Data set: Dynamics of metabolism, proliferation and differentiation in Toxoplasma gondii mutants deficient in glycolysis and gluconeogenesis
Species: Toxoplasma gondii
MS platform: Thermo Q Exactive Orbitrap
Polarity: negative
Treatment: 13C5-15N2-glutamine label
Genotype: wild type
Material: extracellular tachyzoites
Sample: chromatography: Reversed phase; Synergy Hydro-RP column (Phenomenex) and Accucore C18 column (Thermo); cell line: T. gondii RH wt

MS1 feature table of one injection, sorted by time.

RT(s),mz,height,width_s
2,122.024,1.2e5,2
3,117.055,7.6e4,8
4,152.978,5.0e4,6
6,122.024,1.2e5,1
6,146.960,7.9e4,5
8,132.867,1.4e5,45
10,152.978,5.6e4,6
12,146.960,7.8e4,4
14,146.960,7.3e4,1
14,122.024,1.4e5,4
15,152.978,5.3e4,9
17,236.930,3.9e4,17
18,146.960,8.6e4,8
19,126.904,1.5e5,31
22,145.086,1.1e5,46
24,146.960,7.9e4,5
26,152.978,5.0e4,6
27,146.960,8.1e4,7
28,122.024,1.3e5,11
29,121.028,1.3e5,19
31,152.978,5.0e4,1
32,152.978,4.5e4,1
33,122.024,1.3e5,5
33,152.978,4.8e4,1
34,126.904,1.4e5,15
36,137.023,1.2e5,13
36,117.055,8.1e4,30
37,122.024,1.3e5,2
37,146.960,7.9e4,2
38,145.050,8.2e4,35
38,131.070,1.4e5,17
38,128.034,1.2e5,11
39,439.685,4.1e4,15
40,116.927,9.9e4,7
40,146.960,8.6e4,3
40,122.024,1.4e5,9
42,146.960,7.9e4,3
43,127.039,9.0e4,30
43,145.050,8.5e4,6
44,131.070,1.3e5,11
47,121.028,1.3e5,19
47,129.018,9.7e4,18
47,128.034,9.2e4,6
49,137.023,1.2e5,4
49,145.050,9.1e4,24
49,152.978,4.9e4,4
54,127.039,8.5e4,7
54,132.867,1.4e5,6
54,122.024,1.3e5,10
55,152.978,4.8e4,6
57,132.867,1.3e5,9
57,137.023,1.3e5,8
57,122.024,1.4e5,6
58,121.028,1.3e5,14
59,146.960,7.9e4,2
62,131.070,1.3e5,10
63,146.960,7.4e4,1
65,128.034,1.1e5,18
66,152.978,4.4e4,2
67,122.024,1.3e5,6
67,137.023,1.3e5,13
70,127.039,8.8e4,30
72,122.024,1.5e5,6
72,146.960,8.3e4,10
73,236.930,4.1e4,48
74,439.685,4.2e4,4
75,146.960,7.2e4,3
75,121.028,1.3e5,23
76,116.927,9.9e4,34
78,146.960,7.9e4,2
79,189.857,3.3e4,5
79,158.846,2.4e5,4
79,152.978,5.2e4,6
80,137.023,1.2e5,13
80,132.867,2.4e5,4
80,228.960,2.1e5,3
80,166.832,1.2e5,4
80,306.938,1.1e5,3
80,161.842,1.1e5,4
80,210.949,6.4e4,3
80,489.284,3.9e4,2
81,122.024,1.5e5,10
81,265.851,2.7e5,4
81,267.848,2.0e5,3
81,275.880,8.2e4,4
81,203.844,4.0e4,2
81,209.833,1.9e5,2
81,229.874,1.3e5,4
81,122.893,1.0e5,3
81,161.849,1.0e5,2
81,163.846,1.0e5,2
81,254.899,5.5e4,3
81,138.920,4.7e4,2
81,213.873,3.8e4,3
81,124.890,3.6e4,2
81,269.845,3.6e4,2
81,277.904,3.6e4,2
82,157.862,1.7e5,3
82,219.862,7.3e4,3
82,179.841,5.8e4,2
